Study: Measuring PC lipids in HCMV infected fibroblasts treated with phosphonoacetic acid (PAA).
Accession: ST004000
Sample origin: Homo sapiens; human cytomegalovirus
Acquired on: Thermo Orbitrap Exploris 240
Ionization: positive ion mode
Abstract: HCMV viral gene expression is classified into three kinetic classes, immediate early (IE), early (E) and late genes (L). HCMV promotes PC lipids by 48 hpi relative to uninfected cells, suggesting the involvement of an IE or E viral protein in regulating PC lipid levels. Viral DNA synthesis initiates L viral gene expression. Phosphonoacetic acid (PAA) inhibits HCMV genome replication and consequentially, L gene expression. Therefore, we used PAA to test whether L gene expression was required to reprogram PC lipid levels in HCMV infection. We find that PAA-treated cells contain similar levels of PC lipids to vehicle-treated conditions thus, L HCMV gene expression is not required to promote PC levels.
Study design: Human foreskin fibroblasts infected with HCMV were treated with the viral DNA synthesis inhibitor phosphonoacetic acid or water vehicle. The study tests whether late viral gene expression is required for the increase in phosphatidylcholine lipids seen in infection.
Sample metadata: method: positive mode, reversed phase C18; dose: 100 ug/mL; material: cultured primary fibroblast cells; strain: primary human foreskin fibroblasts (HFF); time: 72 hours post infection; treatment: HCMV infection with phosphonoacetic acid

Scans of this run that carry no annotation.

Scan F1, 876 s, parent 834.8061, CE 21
124.140; I=11
172.170; I=40
243.210; I=14
266.199; I=12
299.265; I=14
331.253; I=12
355.070; I=35
356.072; I=21
357.068; I=33
369.351; I=100
456.990; I=13
747.493; I=22
834.810; I=31

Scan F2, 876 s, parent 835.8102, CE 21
172.169; I=61
202.125; I=31
221.085; I=40
299.061; I=40
312.799; I=31
369.352; I=82
370.354; I=100
493.537; I=31

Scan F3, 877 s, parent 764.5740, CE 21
102.128; I=100
764.574; I=37

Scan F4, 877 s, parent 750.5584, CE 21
88.112; I=100
750.558; I=55

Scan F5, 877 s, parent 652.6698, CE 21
88.112; I=100
107.967; I=7
203.919; I=6
296.365; I=6
322.824; I=6
336.297; I=6
359.974; I=6
565.568; I=13
652.671; I=45

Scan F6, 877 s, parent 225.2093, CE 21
88.112; I=17
100.112; I=94
102.128; I=100
183.004; I=9

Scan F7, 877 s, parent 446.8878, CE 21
85.101; I=44
133.086; I=27
149.023; I=57
161.202; I=28
174.938; I=100
200.018; I=27
382.077; I=29
446.888; I=33

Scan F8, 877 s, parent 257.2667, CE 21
78.949; I=1
195.012; I=3
196.006; I=1
208.189; I=1
257.267; I=100

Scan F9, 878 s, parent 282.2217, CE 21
59.082; I=3
100.966; I=4
177.971; I=4
282.222; I=100

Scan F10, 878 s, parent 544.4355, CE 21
71.063; I=57
75.050; I=52
121.877; I=60
128.035; I=56
154.159; I=68
158.964; I=97
227.083; I=100

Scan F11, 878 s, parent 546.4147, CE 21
59.080; I=48
108.086; I=42
130.137; I=40
156.138; I=100
296.688; I=46
491.528; I=49

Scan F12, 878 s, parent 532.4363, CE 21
58.027; I=33
59.230; I=30
61.749; I=34
66.503; I=32
110.758; I=31
118.177; I=29
142.123; I=100
152.504; I=30
194.539; I=36
334.704; I=31

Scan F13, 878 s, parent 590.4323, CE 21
72.057; I=12
73.960; I=12
96.987; I=13
102.128; I=100
117.137; I=13
319.249; I=12
320.886; I=13
423.288; I=13
493.307; I=13
562.863; I=14
590.433; I=26

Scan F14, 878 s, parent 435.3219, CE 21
54.007; I=27
73.027; I=27
73.935; I=25
98.984; I=35
112.080; I=24
435.326; I=100

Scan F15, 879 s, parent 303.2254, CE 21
97.936; I=10
102.128; I=100
187.206; I=9
253.150; I=10

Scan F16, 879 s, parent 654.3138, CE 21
88.112; I=100
89.115; I=20
110.969; I=16
113.975; I=18
117.002; I=17
181.991; I=17

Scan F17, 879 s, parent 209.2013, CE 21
149.023; I=5
167.034; I=1
209.201; I=100

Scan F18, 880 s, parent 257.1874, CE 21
181.076; I=1
195.013; I=3
196.006; I=1
208.940; I=1
257.188; I=100

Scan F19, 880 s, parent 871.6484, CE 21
200.767; I=8
209.201; I=100
210.203; I=9
406.089; I=9
491.266; I=9
542.734; I=9
597.008; I=10

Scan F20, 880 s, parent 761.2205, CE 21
80.948; I=9
158.964; I=20
184.073; I=76
295.030; I=10
301.058; I=12
417.657; I=11
459.562; I=10
732.449; I=10
761.219; I=100

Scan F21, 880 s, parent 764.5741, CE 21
102.128; I=100
103.131; I=66
123.148; I=18
394.909; I=17
439.859; I=19
519.512; I=18
581.859; I=20

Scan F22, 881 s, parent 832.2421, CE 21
119.925; I=8
136.168; I=6
170.190; I=8
217.796; I=6
221.084; I=15
239.095; I=8
281.052; I=7
285.010; I=7
289.268; I=8
299.062; I=23
341.019; I=8
355.070; I=66
415.036; I=10
429.088; I=9
433.051; I=7
441.428; I=7
577.816; I=7
832.240; I=100

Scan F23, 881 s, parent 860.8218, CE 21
91.009; I=12
114.036; I=11
369.351; I=100
418.157; I=12
722.384; I=12

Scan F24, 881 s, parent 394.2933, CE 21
149.024; I=55
184.886; I=38
202.039; I=38
209.117; I=100
330.764; I=37

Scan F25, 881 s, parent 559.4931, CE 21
66.085; I=87
112.077; I=90
480.863; I=83
517.444; I=100

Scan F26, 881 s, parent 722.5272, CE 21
87.046; I=2
251.723; I=2
327.169; I=3
495.267; I=10
551.329; I=25
607.389; I=25
663.453; I=34
722.527; I=100

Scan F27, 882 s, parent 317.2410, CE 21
91.980; I=9
102.128; I=100
235.249; I=10
253.304; I=9

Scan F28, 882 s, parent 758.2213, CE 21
149.045; I=8
167.055; I=3
177.136; I=3
184.073; I=6
213.816; I=3
221.085; I=6
225.042; I=4
239.095; I=6
281.051; I=16
299.062; I=26
341.018; I=9
355.070; I=9
359.029; I=10
415.037; I=18
429.087; I=11
503.107; I=12
758.221; I=100

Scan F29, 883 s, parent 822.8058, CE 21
86.888; I=22
215.907; I=24
224.853; I=22
345.424; I=25
347.996; I=28
369.352; I=100
445.979; I=24
452.125; I=24
545.569; I=22

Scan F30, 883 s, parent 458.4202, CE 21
76.010; I=74
212.240; I=82
214.924; I=90
271.250; I=76
361.381; I=85
434.427; I=100

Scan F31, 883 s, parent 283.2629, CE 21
75.912; I=5
89.060; I=6
133.086; I=8
140.816; I=6
193.994; I=5
233.775; I=6
241.114; I=5
270.258; I=6
283.263; I=100

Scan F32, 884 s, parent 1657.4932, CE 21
165.683; I=82
209.981; I=88
225.542; I=88
234.505; I=81
266.909; I=82
333.103; I=81
464.633; I=92
689.861; I=95
820.422; I=94
866.392; I=90
1137.853; I=91
1641.627; I=100

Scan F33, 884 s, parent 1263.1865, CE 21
238.823; I=19
267.936; I=17
295.777; I=19
408.042; I=17
522.269; I=18
598.204; I=15
648.750; I=17
729.574; I=14
983.885; I=16
1263.194; I=100

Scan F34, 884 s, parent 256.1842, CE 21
88.076; I=1
125.107; I=1
194.009; I=4
256.184; I=100

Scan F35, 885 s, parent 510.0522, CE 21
62.992; I=98
64.528; I=87
67.144; I=84
69.481; I=100
72.607; I=88
119.288; I=83
132.613; I=92
255.038; I=85
264.816; I=97
273.429; I=91
281.665; I=91

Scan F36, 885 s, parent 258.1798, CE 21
59.999; I=3
60.088; I=3
190.790; I=4
196.005; I=9
227.060; I=4
258.179; I=100

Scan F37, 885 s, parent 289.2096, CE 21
57.160; I=13
61.276; I=10
62.404; I=11
66.920; I=10
81.453; I=10
86.669; I=11
88.112; I=100
103.664; I=10
207.283; I=12
209.802; I=12
238.438; I=14
264.699; I=12

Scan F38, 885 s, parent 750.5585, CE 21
88.112; I=100
663.452; I=2
750.558; I=56

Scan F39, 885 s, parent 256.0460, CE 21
125.107; I=11
194.009; I=63
203.085; I=10
256.046; I=100

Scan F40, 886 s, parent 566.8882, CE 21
64.977; I=39
88.112; I=33
158.964; I=100
182.831; I=34
206.903; I=34
281.294; I=47
282.279; I=69
282.298; I=51
283.282; I=67
299.304; I=38
300.309; I=56
309.327; I=59
310.310; I=65
310.330; I=45
311.314; I=63
327.337; I=42
328.340; I=88
430.916; I=58

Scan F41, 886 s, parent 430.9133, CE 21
60.081; I=8
64.978; I=9
98.984; I=4
117.095; I=4
158.964; I=100
172.165; I=3
256.966; I=3
303.963; I=3
311.293; I=3
361.022; I=3
368.772; I=3
430.915; I=17

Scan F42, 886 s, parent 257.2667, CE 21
84.988; I=1
85.093; I=1
143.116; I=1
195.013; I=2
196.005; I=1
219.935; I=1
257.267; I=100

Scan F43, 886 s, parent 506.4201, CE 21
58.944; I=75
89.007; I=79
102.128; I=94
106.080; I=68
116.107; I=100
129.052; I=62
152.118; I=73
267.924; I=71
342.376; I=72

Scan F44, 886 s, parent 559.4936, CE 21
75.944; I=41
102.106; I=42
153.121; I=41
158.964; I=59
170.154; I=100
174.017; I=42
202.090; I=74

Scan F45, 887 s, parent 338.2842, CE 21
97.101; I=8
256.263; I=76
303.304; I=7
321.315; I=7
338.286; I=100

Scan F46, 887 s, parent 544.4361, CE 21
93.047; I=37
119.018; I=40
158.964; I=42
167.994; I=46
227.083; I=100
268.708; I=35
492.512; I=33

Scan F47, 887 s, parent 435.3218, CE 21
91.964; I=28
289.028; I=28
435.325; I=100

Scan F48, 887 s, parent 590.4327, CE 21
102.128; I=100
176.839; I=16
348.029; I=17
384.196; I=17
442.387; I=17
529.132; I=19
590.427; I=32

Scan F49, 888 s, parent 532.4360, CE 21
141.888; I=27
142.123; I=100
146.018; I=27
151.163; I=27
437.898; I=28
495.898; I=28
505.058; I=30
520.904; I=31

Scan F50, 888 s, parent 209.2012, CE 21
149.023; I=4
167.034; I=1
209.201; I=100

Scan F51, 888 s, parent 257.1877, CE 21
51.921; I=1
61.064; I=1
174.018; I=1
195.012; I=2
257.187; I=100

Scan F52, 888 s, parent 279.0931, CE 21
57.070; I=7
71.085; I=9
149.023; I=100
167.034; I=42
279.093; I=16

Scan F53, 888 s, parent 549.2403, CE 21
93.118; I=81
120.161; I=92
296.786; I=95
319.233; I=72
382.672; I=72
413.267; I=100

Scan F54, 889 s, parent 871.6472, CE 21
209.201; I=100
308.880; I=10
392.733; I=10
398.968; I=10
472.199; I=10
496.506; I=10
535.596; I=10
538.774; I=11
542.643; I=10
560.059; I=11
824.148; I=9
871.657; I=11

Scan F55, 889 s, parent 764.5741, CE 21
102.128; I=100
764.574; I=37

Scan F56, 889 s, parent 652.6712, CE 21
88.112; I=100
310.310; I=7
322.341; I=7
565.564; I=11
652.668; I=45

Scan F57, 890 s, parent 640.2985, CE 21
68.014; I=12
82.072; I=11
92.915; I=12
102.128; I=100
103.131; I=25
395.748; I=12
480.044; I=12
530.403; I=13
538.541; I=14

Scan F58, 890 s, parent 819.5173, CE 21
146.158; I=77
156.175; I=100
314.179; I=87
317.953; I=83
351.204; I=80
372.729; I=90
439.262; I=93
604.586; I=84

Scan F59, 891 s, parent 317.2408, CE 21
94.943; I=9
102.128; I=100
122.056; I=9
237.866; I=10
300.842; I=11

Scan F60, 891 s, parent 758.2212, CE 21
149.045; I=41
184.074; I=25
221.085; I=31
239.095; I=25
281.051; I=32
282.053; I=18
299.061; I=100
300.063; I=40
344.975; I=20
355.069; I=39
356.070; I=46
359.029; I=40
360.029; I=48
415.037; I=33
429.089; I=37
430.089; I=34
504.108; I=52

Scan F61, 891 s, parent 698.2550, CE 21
158.849; I=13
221.085; I=30
225.043; I=19
281.052; I=21
295.104; I=42
329.286; I=14
369.123; I=24
591.659; I=18
698.255; I=100

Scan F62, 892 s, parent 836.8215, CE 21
117.147; I=4
138.058; I=4
143.163; I=5
156.809; I=5
203.085; I=20
237.274; I=4
369.351; I=100
402.211; I=5
479.009; I=4
564.284; I=5
598.487; I=4
681.462; I=4

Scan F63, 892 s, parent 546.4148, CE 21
59.019; I=28
156.138; I=100
291.711; I=36
399.398; I=36

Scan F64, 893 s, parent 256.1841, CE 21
125.107; I=1
157.079; I=1
194.009; I=4
256.184; I=100

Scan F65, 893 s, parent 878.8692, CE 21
176.978; I=55
184.892; I=54
198.185; I=98
204.764; I=62
216.197; I=56
327.265; I=66
365.818; I=54
477.550; I=67
528.988; I=63
878.864; I=100

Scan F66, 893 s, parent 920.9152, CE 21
102.128; I=100
153.807; I=9
163.171; I=7
219.277; I=8
409.404; I=9
537.670; I=9
898.000; I=10

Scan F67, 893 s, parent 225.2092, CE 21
88.112; I=10
100.112; I=92
102.128; I=100
192.240; I=9

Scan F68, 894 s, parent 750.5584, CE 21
88.112; I=100
750.558; I=58

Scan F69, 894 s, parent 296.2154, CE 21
125.107; I=23
207.186; I=44
296.215; I=100

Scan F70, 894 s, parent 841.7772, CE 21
133.135; I=3
138.132; I=3
164.950; I=3
227.191; I=3
243.142; I=3
281.240; I=4
392.470; I=3
473.433; I=10
647.485; I=3
841.777; I=100

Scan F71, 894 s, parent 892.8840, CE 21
172.850; I=74
184.094; I=89
201.070; I=100
276.308; I=78
310.325; I=78
329.020; I=84
463.227; I=87
627.721; I=83

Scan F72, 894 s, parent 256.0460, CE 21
125.107; I=11
194.009; I=61
256.046; I=100

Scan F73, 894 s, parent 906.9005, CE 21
128.087; I=78
143.141; I=60
366.682; I=74
429.089; I=100
665.439; I=80

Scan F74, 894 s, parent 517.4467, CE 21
77.030; I=53
128.107; I=57
136.094; I=52
202.090; I=100
234.115; I=45
250.161; I=53
423.815; I=46
517.448; I=87
